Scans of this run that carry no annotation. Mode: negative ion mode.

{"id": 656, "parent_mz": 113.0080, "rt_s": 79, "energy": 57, "masses": [68.9957], "heights": [100]}

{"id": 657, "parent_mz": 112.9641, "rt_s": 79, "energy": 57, "masses": [68.9958], "heights": [100]}

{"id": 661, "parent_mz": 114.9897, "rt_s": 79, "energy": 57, "masses": [68.9957], "heights": [100]}

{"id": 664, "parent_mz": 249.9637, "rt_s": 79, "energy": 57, "masses": [58.9913,60.9870,68.9958,69.9991,112.9856,113.9889,152.9779,153.9814,154.9738,155.9771,197.9707,249.9637], "heights": [16,27,100,30,79,82,14,13,69,67,6,15]}

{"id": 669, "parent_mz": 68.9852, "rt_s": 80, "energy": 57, "masses": [68.9958], "heights": [100]}

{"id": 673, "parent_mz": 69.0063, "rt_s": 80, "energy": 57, "masses": [68.9958], "heights": [100]}

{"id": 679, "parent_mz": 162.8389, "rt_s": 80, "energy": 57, "masses": [92.9956,104.9166,118.9926,162.8391], "heights": [3,1,5,100]}

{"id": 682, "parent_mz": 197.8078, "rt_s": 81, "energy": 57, "masses": [61.9883,103.9766,160.8421,162.8391,197.8080], "heights": [4,5,40,100,76]}

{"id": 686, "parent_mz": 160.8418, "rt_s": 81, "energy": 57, "masses": [54.9305,62.0550,120.0132,140.9976,160.8421], "heights": [1,1,1,1,100]}

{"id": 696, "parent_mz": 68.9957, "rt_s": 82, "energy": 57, "masses": [68.9957], "heights": [100]}

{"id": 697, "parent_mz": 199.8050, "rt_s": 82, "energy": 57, "masses": [162.8392,164.8361,199.8051], "heights": [97,89,100]}

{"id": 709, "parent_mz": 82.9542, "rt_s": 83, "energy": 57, "masses": [66.9592,82.9542], "heights": [11,100]}

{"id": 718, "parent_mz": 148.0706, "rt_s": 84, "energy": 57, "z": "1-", "masses": [65.9985,102.0346,120.0757,148.0706], "heights": [2,1,1,100]}

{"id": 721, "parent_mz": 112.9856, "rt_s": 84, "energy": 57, "masses": [68.9958], "heights": [100]}

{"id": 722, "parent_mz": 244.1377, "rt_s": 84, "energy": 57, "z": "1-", "masses": [65.6439,72.9527,75.8004,161.0314,165.5287,225.3516], "heights": [86,100,82,88,84,89]}

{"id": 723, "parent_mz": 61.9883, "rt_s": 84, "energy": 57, "masses": [61.9883], "heights": [100]}

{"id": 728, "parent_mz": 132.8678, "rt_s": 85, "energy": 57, "masses": [87.5510,101.8484,125.4369,132.8678], "heights": [3,2,3,100]}

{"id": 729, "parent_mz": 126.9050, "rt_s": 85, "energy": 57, "masses": [80.9939,101.0131,126.9050], "heights": [1,1,100]}

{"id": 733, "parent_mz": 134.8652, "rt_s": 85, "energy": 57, "masses": [75.2892,134.8654], "heights": [1,100]}

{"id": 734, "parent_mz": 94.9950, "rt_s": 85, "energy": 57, "masses": [61.4475,67.0305,94.9952], "heights": [7,9,100]}

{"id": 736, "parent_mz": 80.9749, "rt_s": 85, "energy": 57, "masses": [59.8915,70.2218], "heights": [100,92]}

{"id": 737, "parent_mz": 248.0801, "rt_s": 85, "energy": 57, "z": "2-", "masses": [51.7924,60.0204,61.3675,68.1334,79.9574,100.5831,112.9854,169.9867,176.1659,176.9937,184.0022,211.7648,219.2000,242.7815,248.0805,262.2239,336.9573,421.4716], "heights": [6,5,5,6,41,6,6,6,5,15,11,5,5,7,100,6,5,7]}

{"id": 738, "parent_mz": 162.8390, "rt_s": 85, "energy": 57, "masses": [53.0555,92.9959,93.0014,118.9925,142.9917,162.8392], "heights": [2,13,2,16,3,100]}

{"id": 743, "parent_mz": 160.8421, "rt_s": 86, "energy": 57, "masses": [160.8093,160.8421,160.8812], "heights": [2,100,1]}

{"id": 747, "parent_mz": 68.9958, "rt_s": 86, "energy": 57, "masses": [57.0682,64.8773,68.9957], "heights": [2,1,100]}

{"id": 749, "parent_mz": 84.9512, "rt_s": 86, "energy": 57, "masses": [68.9562,84.9512], "heights": [10,100]}

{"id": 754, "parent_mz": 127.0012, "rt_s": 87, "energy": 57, "masses": [55.9659,66.0114], "heights": [100,81]}

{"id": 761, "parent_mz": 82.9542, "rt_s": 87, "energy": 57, "masses": [66.9592,82.9541], "heights": [13,100]}

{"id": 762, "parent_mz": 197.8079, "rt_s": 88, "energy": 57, "masses": [61.9882,160.8422,162.8391,197.8081], "heights": [10,34,100,44]}

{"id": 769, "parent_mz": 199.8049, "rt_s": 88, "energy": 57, "masses": [61.9883,99.9257,162.8391,164.8361,199.8050], "heights": [6,10,84,82,100]}

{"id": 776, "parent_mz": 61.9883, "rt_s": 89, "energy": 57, "masses": [61.9882], "heights": [100]}

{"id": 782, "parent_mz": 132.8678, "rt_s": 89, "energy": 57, "masses": [72.7704,75.0715,76.3410,132.8678], "heights": [2,2,2,100]}

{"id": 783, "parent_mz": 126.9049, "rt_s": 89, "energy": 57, "masses": [63.9543,103.9614,104.9080,126.9049], "heights": [1,1,1,100]}

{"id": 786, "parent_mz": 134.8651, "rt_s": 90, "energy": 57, "masses": [52.4564,60.0963,60.2473,134.8653], "heights": [2,2,2,100]}

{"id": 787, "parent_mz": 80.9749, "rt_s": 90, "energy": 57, "masses": [54.1238,58.9086,66.6265,73.5452], "heights": [82,98,100,83]}

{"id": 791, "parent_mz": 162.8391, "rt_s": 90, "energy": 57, "masses": [92.9957,118.9926,162.8391], "heights": [1,2,100]}

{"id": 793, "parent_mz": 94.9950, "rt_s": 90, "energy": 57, "masses": [67.0305,94.9951], "heights": [15,100]}

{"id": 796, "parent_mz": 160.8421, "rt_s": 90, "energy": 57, "masses": [116.9286,160.8421], "heights": [1,100]}

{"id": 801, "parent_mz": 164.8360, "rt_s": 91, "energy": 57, "masses": [79.9362,96.9696,164.8361], "heights": [1,1,100]}

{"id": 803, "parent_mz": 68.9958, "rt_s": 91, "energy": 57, "masses": [68.9957], "heights": [100]}

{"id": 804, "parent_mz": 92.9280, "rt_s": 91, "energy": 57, "masses": [57.3496,62.7266,83.2357,92.9281], "heights": [29,25,30,100]}

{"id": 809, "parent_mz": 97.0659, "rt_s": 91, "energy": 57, "masses": [78.9590,97.0656], "heights": [100,24]}

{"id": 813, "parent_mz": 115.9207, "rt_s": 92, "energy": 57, "masses": [59.3919,62.6406,75.7995,99.9257,115.9207], "heights": [6,6,6,93,100]}

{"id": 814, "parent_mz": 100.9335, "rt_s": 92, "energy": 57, "masses": [57.0343,100.9335], "heights": [100,24]}

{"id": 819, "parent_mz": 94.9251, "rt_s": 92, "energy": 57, "masses": [54.5958,63.5226,94.9252], "heights": [23,28,100]}

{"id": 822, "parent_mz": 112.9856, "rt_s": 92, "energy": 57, "masses": [68.9957], "heights": [100]}

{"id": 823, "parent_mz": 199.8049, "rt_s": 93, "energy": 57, "masses": [99.9258,162.8391,164.8361,199.8052], "heights": [25,80,82,100]}

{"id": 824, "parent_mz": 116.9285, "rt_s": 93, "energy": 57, "masses": [59.0137,99.9258,116.9285], "heights": [100,47,62]}

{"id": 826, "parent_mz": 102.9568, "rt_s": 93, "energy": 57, "masses": [58.9161,68.3051,84.1639,87.9258], "heights": [74,66,75,100]}

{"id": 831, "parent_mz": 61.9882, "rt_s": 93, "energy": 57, "masses": [61.9882], "heights": [100]}

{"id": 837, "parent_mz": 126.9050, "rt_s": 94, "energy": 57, "masses": [126.8824,126.9049,126.9285], "heights": [2,100,2]}

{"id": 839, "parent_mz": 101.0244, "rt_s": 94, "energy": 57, "masses": [57.0344,101.0243], "heights": [100,15]}

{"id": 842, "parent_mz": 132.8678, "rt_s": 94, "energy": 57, "masses": [54.1440,58.1026,75.4459,88.1990,115.9205,132.8678], "heights": [4,4,5,5,30,100]}

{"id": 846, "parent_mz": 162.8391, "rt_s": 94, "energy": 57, "masses": [69.9948,92.9957,94.9945,111.0647,118.9927,162.8391], "heights": [1,3,1,1,3,100]}

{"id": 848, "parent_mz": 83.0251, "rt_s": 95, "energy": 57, "masses": [66.9591,80.9361,83.0251], "heights": [35,5,100]}

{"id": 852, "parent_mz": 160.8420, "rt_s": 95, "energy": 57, "masses": [58.9471,70.9935,116.9285,120.9911,160.8421], "heights": [1,1,3,1,100]}

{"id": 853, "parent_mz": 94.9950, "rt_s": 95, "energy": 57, "masses": [76.9698,94.9946], "heights": [26,100]}

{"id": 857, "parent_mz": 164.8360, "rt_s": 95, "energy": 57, "masses": [119.9221,121.0295,128.1500,147.0456,164.8362], "heights": [3,6,2,3,100]}

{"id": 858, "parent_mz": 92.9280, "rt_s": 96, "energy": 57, "masses": [66.9255,92.9281], "heights": [16,100]}

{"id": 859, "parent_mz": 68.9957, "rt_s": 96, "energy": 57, "masses": [52.6601,55.0688,64.0691,68.9957], "heights": [5,6,5,100]}

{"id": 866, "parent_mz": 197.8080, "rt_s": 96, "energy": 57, "masses": [160.8421,162.8391,197.8080], "heights": [38,100,85]}

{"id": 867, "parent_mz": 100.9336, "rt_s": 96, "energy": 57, "masses": [57.0346,100.9337], "heights": [100,84]}

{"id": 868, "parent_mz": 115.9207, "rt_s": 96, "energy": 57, "masses": [99.9258,115.9207], "heights": [86,100]}

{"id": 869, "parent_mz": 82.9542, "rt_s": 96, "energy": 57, "masses": [60.8865,66.9592,82.9542], "heights": [1,11,100]}

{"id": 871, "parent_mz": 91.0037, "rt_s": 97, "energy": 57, "masses": [79.4989], "heights": [100]}

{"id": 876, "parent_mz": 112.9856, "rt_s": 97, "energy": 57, "masses": [68.9958], "heights": [100]}

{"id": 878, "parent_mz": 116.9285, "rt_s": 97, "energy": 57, "masses": [59.0136,73.0295,99.9258,100.9256,116.9285], "heights": [30,6,62,5,100]}

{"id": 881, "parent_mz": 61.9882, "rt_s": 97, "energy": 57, "masses": [61.9882], "heights": [100]}

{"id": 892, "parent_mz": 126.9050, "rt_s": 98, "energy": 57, "masses": [54.9178,126.9049], "heights": [1,100]}

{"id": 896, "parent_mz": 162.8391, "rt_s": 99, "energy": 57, "masses": [61.9345,83.9938,92.9955,118.9922,142.9925,162.8391], "heights": [1,1,2,5,1,100]}

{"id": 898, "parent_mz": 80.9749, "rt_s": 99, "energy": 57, "masses": [54.2324,68.1267,72.9667,75.7991], "heights": [83,83,88,100]}

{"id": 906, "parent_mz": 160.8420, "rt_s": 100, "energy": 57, "masses": [80.8790,85.0801,116.9287,120.9904,160.8421], "heights": [1,1,1,1,100]}

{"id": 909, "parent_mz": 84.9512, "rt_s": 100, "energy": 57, "masses": [62.2327,68.9562,78.2860,82.5531,82.8184,84.9512], "heights": [1,11,2,2,1,100]}

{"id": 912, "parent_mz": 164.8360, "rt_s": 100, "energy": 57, "masses": [121.0294,164.8361], "heights": [100,24]}

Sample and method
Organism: Homo sapiens
Acquired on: Thermo Q Exactive HF hybrid Orbitrap
Preparation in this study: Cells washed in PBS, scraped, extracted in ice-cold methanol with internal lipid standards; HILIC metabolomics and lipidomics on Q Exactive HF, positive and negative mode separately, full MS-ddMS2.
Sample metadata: strain: A549; treatment: mock infection (DMEM only); material: A549 cells; time: 4 days; genotype: Human
Study: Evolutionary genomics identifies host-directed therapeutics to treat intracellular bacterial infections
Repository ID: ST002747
